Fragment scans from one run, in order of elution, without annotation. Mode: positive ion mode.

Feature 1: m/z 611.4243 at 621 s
117.089/2
185.138/2
200.947/2
214.152/2
226.953/2
226.979/2
227.193/2
243.178/2
243.946/2
272.696/2
330.242/2
337.136/1
338.969/2
359.257/2
366.367/2
430.918/2
441.318/2
442.305/2
442.870/2
469.348/2
473.829/1
524.218/2
533.342/2
544.814/1
576.376/2
592.823/2
601.322/2
601.436/2
602.801/2
608.932/2
609.094/3
609.447/3
609.572/2
609.700/3
609.862/2
611.423/100

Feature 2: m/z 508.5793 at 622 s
177.120/5
180.011/7
226.952/26
230.036/6
254.910/6
256.263/6
256.302/6
284.296/5
311.753/7
326.343/7
352.380/6
371.159/6
372.162/9
373.901/7
395.012/6
414.791/6
439.153/6
439.284/5
441.290/14
441.714/5
471.803/7
493.332/6
493.526/7
496.918/6
505.355/6
508.582/100

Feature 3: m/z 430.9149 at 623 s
110.873/4
120.859/6
158.964/12
159.969/4
160.965/4
184.893/3
215.179/5
226.951/100
227.847/4
227.952/5
228.954/5
244.117/5
294.932/5
296.907/5
320.865/5
323.198/4
326.807/5
327.804/4
345.900/5
348.978/6
360.324/8
362.922/6
363.938/5
373.290/4
373.925/5
374.263/6
386.042/5
387.341/4
401.361/5
428.286/37
428.366/8
428.721/7
429.229/5
429.284/10

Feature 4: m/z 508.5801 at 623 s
58.899/8
136.009/8
184.891/9
226.952/17
230.033/11
252.871/9
253.099/8
256.300/8
276.959/11
284.287/8
285.286/8
298.748/7
306.887/6
366.653/9
371.167/8
372.166/12
373.206/7
381.827/9
417.011/8
421.223/7
437.805/8
439.279/10
441.302/27
442.296/7
471.783/7
476.484/9
492.541/9
502.238/8
504.099/7
505.354/12
505.409/10
506.345/9
506.551/12
508.576/100

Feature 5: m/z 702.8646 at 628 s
158.966/23
160.980/6
226.949/37
283.196/6
289.188/6
294.936/6
336.949/6
362.922/25
363.917/6
369.057/7
384.924/6
404.708/7
411.873/7
419.309/10
420.320/6
430.913/100
431.918/12
432.920/10
441.308/7
447.290/8
461.303/8
489.788/6
498.898/52
498.969/6
501.007/6
561.144/6
565.122/9
566.805/6
566.885/13
610.741/6
633.115/6
634.868/9
697.824/6
699.475/11
700.012/6
700.460/7

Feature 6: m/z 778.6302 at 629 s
122.111/7
158.961/8
176.099/9
226.949/30
227.955/8
238.915/9
260.815/8
315.163/10
316.157/8
324.870/8
357.136/7
362.237/9
362.916/11
369.068/10
377.329/10
378.908/7
441.296/100
441.372/7
442.300/28
442.857/8
443.301/7
473.053/8
479.302/10
489.238/8
516.424/7
569.039/7
593.355/8
598.879/8
639.970/7
681.223/9
693.808/10
701.377/7
715.816/8
769.958/8
773.341/7
776.542/11

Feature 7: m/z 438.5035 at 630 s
90.976/12
170.024/11
171.006/8
175.018/9
184.893/9
200.949/8
213.006/8
238.924/11
242.303/11
253.305/9
256.214/9
301.174/10
318.106/8
322.794/8
330.110/8
335.217/8
365.374/8
371.174/30
373.174/10
382.881/11
399.259/10
401.297/8
406.207/12
408.255/8
408.838/9
426.837/9
438.502/100

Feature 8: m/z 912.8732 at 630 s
130.042/6
147.142/5
158.963/6
162.177/6
226.952/23
226.977/6
288.921/5
294.941/5
300.901/5
342.849/5
377.453/6
409.986/9
430.917/10
440.804/6
442.299/9
449.262/5
494.366/7
494.564/100
495.567/38
498.907/5
523.594/8
542.369/6
556.947/7
682.378/5
704.860/5
758.719/7
777.714/7
782.777/5
786.707/5
825.765/5
831.367/6
847.440/6
853.923/5
909.640/7
909.884/5
910.657/12

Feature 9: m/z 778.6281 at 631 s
64.994/7
176.173/6
226.952/25
252.884/7
306.894/6
315.158/6
336.928/7
360.328/6
361.206/7
362.923/13
404.909/7
438.859/6
439.109/6
440.515/6
440.933/7
441.299/100
442.301/29
443.297/13
447.307/7
482.353/8
494.530/6
517.121/7
522.833/7
524.336/6
539.361/6
542.726/7
556.769/7
564.071/6
573.844/6
575.833/6
582.836/7
698.482/6
708.499/6
708.780/7
711.214/6
775.374/9

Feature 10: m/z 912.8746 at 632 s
147.998/4
149.140/4
158.959/5
190.126/4
190.895/4
200.955/4
226.950/13
228.951/4
262.889/5
294.934/4
362.923/13
418.161/4
425.300/4
427.281/4
430.917/5
441.296/6
442.297/8
448.891/4
465.201/4
492.544/4
494.565/100
495.567/42
495.689/4
496.573/5
498.920/4
509.573/4
565.333/4
573.930/4
576.966/4
624.798/4
629.098/4
757.760/4
871.346/5
900.515/4
909.638/12
910.633/4

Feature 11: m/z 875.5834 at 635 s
107.965/8
129.990/10
218.934/10
224.937/8
226.950/27
227.955/8
228.957/7
232.885/7
244.054/10
294.943/9
362.922/11
401.329/8
430.920/8
433.759/8
441.296/15
442.305/8
443.318/8
453.304/14
456.310/8
457.270/100
457.863/9
457.972/8
458.272/37
458.892/10
459.274/34
460.265/18
468.799/15
535.863/7
563.711/8
608.884/11
694.779/8
771.865/8
812.846/8
832.272/7
872.620/9
873.649/12

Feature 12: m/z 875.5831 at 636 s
106.950/7
158.968/13
204.986/8
206.033/7
226.948/28
228.957/8
236.091/7
294.942/8
336.833/7
362.924/14
431.917/7
441.294/9
444.748/8
453.303/11
453.350/8
454.304/7
457.271/100
457.354/7
458.273/63
458.342/10
458.537/8
459.273/24
459.348/9
460.262/7
461.368/7
472.894/7
477.166/8
608.881/10
693.500/7
741.893/7
747.448/11
812.739/7
843.592/8
848.066/8
871.686/7
871.821/7

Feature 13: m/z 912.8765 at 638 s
158.963/3
183.099/3
226.951/16
243.945/5
328.936/5
354.892/3
362.928/6
370.097/4
372.171/4
382.177/3
441.291/5
442.300/3
470.378/3
476.514/3
488.873/3
491.256/4
492.549/3
494.565/100
495.402/4
495.568/27
496.565/13
530.853/3
568.896/3
576.014/4
608.889/4
634.874/3
650.834/4
704.896/4
730.731/3
755.471/4
840.566/4
843.100/3
881.844/3
909.629/5
909.679/3
910.647/5

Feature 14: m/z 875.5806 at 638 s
158.963/14
200.949/11
226.955/35
228.957/11
294.937/11
306.902/10
329.166/9
362.929/24
412.766/11
430.915/15
439.142/8
439.334/9
441.294/41
443.287/9
447.899/10
453.308/16
455.309/37
456.310/29
456.837/10
457.271/100
458.274/45
459.199/9
459.280/39
459.373/8
460.269/9
465.806/11
536.789/8
598.821/9
605.907/9
609.883/8
613.237/8
655.212/9
673.460/8
677.847/10
707.842/8
872.657/9

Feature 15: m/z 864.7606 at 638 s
158.968/3
182.040/3
189.016/3
191.024/4
221.136/3
226.950/11
228.951/3
235.137/3
237.766/4
249.915/3
306.892/3
315.161/4
339.970/4
356.129/4
388.854/12
389.109/4
430.920/7
441.058/3
441.297/95
441.443/3
442.300/100
443.303/37
444.305/9
444.465/5
447.269/4
524.826/3
533.116/3
560.861/3
581.332/3
714.433/3
727.319/4
728.789/5
769.146/3
796.785/3
797.825/3
860.586/6

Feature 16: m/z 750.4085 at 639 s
693.348/4
709.380/100
710.383/49
711.379/48
712.383/19
713.384/4

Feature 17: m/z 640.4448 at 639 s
96.922/5
110.107/5
158.970/7
212.124/5
226.952/10
234.893/5
252.884/5
283.259/5
284.266/5
301.212/6
301.865/5
311.304/5
373.232/4
374.829/4
388.850/5
417.063/5
433.046/5
441.292/8
442.300/5
448.183/4
486.825/6
500.900/5
504.751/4
504.854/5
507.138/11
519.549/5
574.826/5
603.436/4
603.901/5
630.941/5
637.480/5
637.969/4
638.245/4
638.467/8
640.447/100

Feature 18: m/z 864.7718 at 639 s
133.064/3
158.964/2
201.068/3
209.173/3
226.950/12
227.954/4
310.910/3
316.166/3
320.864/8
321.868/2
350.340/3
389.757/2
404.312/2
410.123/3
426.865/3
437.771/3
439.501/3
441.296/61
442.299/100
443.303/28
444.306/9
444.453/3
477.313/3
484.330/3
495.929/3
508.581/3
525.530/2
556.849/3
593.782/3
624.843/3
646.895/3
666.322/3
725.754/4
728.789/3
860.598/5
863.094/3

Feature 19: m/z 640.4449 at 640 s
136.111/2
151.022/2
158.963/5
161.144/2
200.949/4
214.158/3
220.101/2
220.938/2
225.110/3
226.956/3
243.122/2
243.181/3
249.116/2
283.270/3
294.939/2
301.716/2
329.127/2
363.922/2
372.171/2
441.295/6
472.911/3
498.916/3
503.357/3
510.575/3
510.863/2
540.886/2
575.117/3
611.947/2
612.331/3
617.082/3
617.315/2
636.240/3
637.464/3
637.969/4
638.458/6
640.444/100

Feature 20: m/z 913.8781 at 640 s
135.010/5
158.965/13
205.086/5
224.985/5
226.953/14
288.931/5
306.899/5
315.170/4
336.939/5
362.929/5
367.179/5
378.908/4
380.925/4
407.889/5
421.811/5
424.910/5
425.140/4
430.144/5
436.877/5
441.293/7
494.393/5
494.564/100
495.349/5
495.570/33
496.571/11
497.583/5
533.755/4
537.919/4
584.802/5
616.573/5
676.878/5
734.744/5
762.786/5
770.969/5
910.797/5
911.585/8

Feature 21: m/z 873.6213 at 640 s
158.961/14
216.925/10
226.953/11
227.139/7
228.960/7
242.930/8
252.879/9
294.945/8
329.192/8
362.924/8
372.244/8
400.811/7
430.925/8
431.920/8
438.500/9
440.323/8
441.297/75
442.302/26
454.299/8
455.312/65
456.315/39
456.839/10
457.116/7
457.269/100
458.272/24
459.271/26
461.286/9
461.354/8
472.790/7
569.143/8
608.860/9
619.749/10
636.838/7
703.882/8
823.713/8
870.606/8

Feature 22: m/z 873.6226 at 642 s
171.115/7
191.925/9
200.958/7
226.949/40
264.912/7
292.973/7
307.673/8
393.916/8
430.914/7
438.506/7
439.847/11
441.296/100
442.300/27
443.315/12
451.449/8
453.298/10
455.312/75
455.374/9
456.312/29
456.357/11
456.832/11
457.270/87
458.269/25
459.266/19
506.348/11
557.783/8
566.886/8
568.797/7
614.479/7
633.437/8
709.616/7
740.543/7
832.277/13
840.675/10
871.578/7
871.635/9

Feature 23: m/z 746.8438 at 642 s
226.949/3
693.346/6
709.379/100
710.382/31
711.379/10

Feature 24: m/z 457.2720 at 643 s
123.145/4
125.133/5
158.973/3
184.883/7
219.851/4
226.908/3
252.874/4
253.869/3
254.894/3
318.870/4
318.930/3
319.062/4
320.863/9
321.863/7
331.182/3
371.168/3
373.159/4
377.856/3
388.351/3
388.854/3
390.300/4
403.252/3
416.974/3
418.886/3
419.289/4
423.693/4
453.253/3
454.300/3
454.512/4
454.724/3
455.174/3
455.312/100
455.391/3
455.459/8
457.270/28

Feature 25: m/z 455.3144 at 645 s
133.103/4
175.014/3
175.917/3
176.015/3
183.965/3
184.886/3
188.104/3
226.947/6
227.949/3
233.049/3
246.807/3
250.954/3
252.877/7
252.963/3
253.875/3
276.201/3
306.899/3
315.154/3
320.862/4
329.176/3
342.867/3
344.660/4
354.801/3
360.317/3
368.897/3
371.159/3
372.824/3
422.306/3
424.783/4
452.198/3
452.435/3
453.185/3
453.223/4
453.300/9
453.476/4
455.312/100

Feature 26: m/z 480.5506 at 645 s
107.964/5
107.986/5
129.990/6
140.959/6
242.278/8
251.250/5
275.166/4
315.160/5
348.197/4
371.162/5
396.337/4
441.242/5
441.295/100
441.409/5
442.301/25
443.300/10
445.408/3
459.297/5
460.319/5
477.300/3
480.550/60

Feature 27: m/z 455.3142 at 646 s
184.888/2
187.038/1
189.011/1
213.765/1
230.894/1
241.249/1
245.087/1
252.867/1
270.846/1
315.155/1
320.870/2
329.171/1
367.903/1
385.178/3
385.240/1
388.861/2
407.202/1
409.325/1
415.313/2
418.881/1
418.987/1
424.049/1
434.355/1
451.001/1
452.215/1
452.299/2
452.808/2
452.875/1
453.299/3
453.356/1
453.497/1
455.312/100

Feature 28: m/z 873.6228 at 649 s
158.965/4
226.950/7
362.927/2
430.917/2
438.501/5
439.509/4
441.298/91
442.302/27
443.300/7
455.314/100
456.317/22
457.277/4
457.321/4
498.901/3
566.889/3
702.859/3
873.624/3

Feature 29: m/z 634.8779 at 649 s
142.074/18
142.157/11
155.075/12
158.962/28
182.901/12
214.156/18
217.092/12
226.951/88
227.974/12
230.928/12
243.182/12
289.240/10
294.934/29
318.874/10
330.737/13
362.927/100
364.938/12
389.852/11
395.946/12
430.912/62
431.912/17
434.772/12
467.531/10
470.993/11
498.903/31
500.897/12
507.311/11
510.559/17
524.837/15
564.493/17
566.889/22
566.940/14
620.668/11
632.451/12
634.885/12

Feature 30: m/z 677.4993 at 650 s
127.884/8
134.999/8
200.951/8
218.049/9
236.180/11
258.273/8
259.291/9
272.149/8
294.943/8
311.290/9
337.268/8
374.884/9
405.841/8
428.904/9
430.967/9
439.206/8
442.312/9
472.908/16
473.906/8
474.944/14
535.252/8
536.514/8
539.302/9
541.823/9
544.717/9
606.379/9
609.328/8
624.854/8
640.449/23
640.943/37
641.417/9
641.451/8
651.851/8
663.471/9
675.453/13
677.497/100

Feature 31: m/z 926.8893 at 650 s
158.964/5
175.035/5
226.951/31
227.226/5
228.958/5
320.863/6
324.900/5
362.931/5
372.161/5
376.875/5
377.868/5
394.953/6
439.152/5
444.867/6
448.799/7
470.729/5
493.129/5
494.009/6
494.564/100
495.571/38
496.578/9
503.331/5
506.583/5
508.533/5
509.588/7
545.140/6
548.747/6
556.855/6
566.897/6
651.856/5
654.776/6
787.885/6
796.816/5
809.901/5
922.030/6
923.012/13

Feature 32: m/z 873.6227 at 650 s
158.963/4
226.952/9
315.156/5
315.715/2
362.928/4
407.873/2
438.503/7
439.503/4
441.298/79
441.372/3
442.300/22
443.295/5
444.323/3
455.312/100
456.315/36
457.319/4
458.278/3
498.902/3
714.837/2
810.556/2
832.277/2
873.613/4

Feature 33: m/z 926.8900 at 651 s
158.962/6
173.120/4
226.952/17
257.962/4
265.958/4
304.186/4
306.902/4
317.960/4
325.283/4
357.144/6
362.924/4
376.878/4
388.854/4
394.905/4
401.480/4
404.861/5
430.916/6
434.256/4
437.130/5
442.292/7
456.837/4
475.016/4
494.375/4
494.564/100
495.567/54
496.573/5
508.596/4
509.579/4
524.842/4
534.887/4
583.885/4
642.474/4
642.530/4
652.764/5
739.347/4
796.780/4

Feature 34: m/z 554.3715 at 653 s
175.137/8
184.881/8
191.110/9
216.926/18
256.960/9
271.282/8
279.980/9
282.324/10
315.171/8
320.877/9
329.175/12
362.930/6
363.137/7
364.268/7
408.243/9
420.885/7
441.305/16
442.079/9
453.787/10
455.314/100
456.318/22
459.249/8
462.775/9
478.036/8
482.995/7
509.865/7
512.310/13
513.290/8
514.567/7
535.559/8
551.041/13
551.354/8
551.626/10
552.367/10
552.617/7
554.379/15

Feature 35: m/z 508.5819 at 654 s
158.965/6
226.953/8
241.281/7
256.263/7
257.264/6
257.302/8
270.318/9
306.896/11
307.926/6
313.337/6
336.797/7
346.793/8
371.160/7
374.880/8
437.248/8
439.144/9
440.147/8
441.300/34
441.344/7
442.300/5
451.705/8
467.308/6
471.795/6
505.307/6
505.345/7
506.568/7
508.580/100

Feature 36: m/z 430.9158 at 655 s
121.029/6
128.156/4
141.164/8
149.023/9
158.965/13
160.972/4
184.889/5
198.957/4
209.204/5
226.881/4
226.952/100
252.735/4
275.166/5
294.942/5
311.304/5
320.860/11
362.920/4
362.934/3
427.305/5
429.247/4
429.312/5

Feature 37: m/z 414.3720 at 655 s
140.976/6
267.012/10
281.898/7
304.703/6
309.691/8
326.099/7
353.228/9
371.166/9
372.175/7
373.159/11
384.210/9
391.169/8
414.369/100

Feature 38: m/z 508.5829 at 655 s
146.128/9
173.865/7
218.010/8
226.908/10
252.969/10
270.318/9
276.790/10
284.292/6
285.296/9
300.180/8
306.889/9
317.184/8
334.816/11
337.154/9
362.932/10
371.167/14
374.885/9
389.376/8
414.781/6
439.146/6
440.177/7
441.296/26
442.304/18
442.880/9
443.300/9
459.246/9
464.523/9
468.507/8
492.545/8
506.574/6
508.579/100

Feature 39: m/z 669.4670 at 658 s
158.961/19
188.951/7
200.964/7
216.919/7
226.951/35
228.948/8
231.191/10
233.084/6
235.131/23
236.131/9
237.104/7
239.084/7
258.903/8
294.947/8
301.727/8
311.295/8
362.923/12
430.863/8
430.915/11
456.323/9
461.928/7
466.138/7
512.858/8
584.360/8
584.865/9
600.825/7
602.758/7
640.426/9
640.937/9
658.492/10
663.132/7
666.446/7
667.007/12
667.483/8
667.568/7
669.466/100

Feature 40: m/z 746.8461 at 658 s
158.963/4
216.919/2
226.951/6
315.061/2
336.935/2
340.932/2
341.164/2
362.924/5
391.311/3
430.912/5
432.927/2
437.189/2
456.840/4
460.287/2
472.764/2
474.945/2
482.913/2
514.861/2
521.215/2
653.317/3
693.344/5
694.354/2
709.380/100
710.386/27
711.376/13
743.569/3
744.554/3
744.838/3
746.846/8

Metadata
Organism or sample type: Cyanobacteria
MS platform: maXis
Preparation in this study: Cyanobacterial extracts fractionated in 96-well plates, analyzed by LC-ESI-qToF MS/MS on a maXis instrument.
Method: LC-ESI-qToF MS/MS, maXis
Title: Cyanobacteria
Accession: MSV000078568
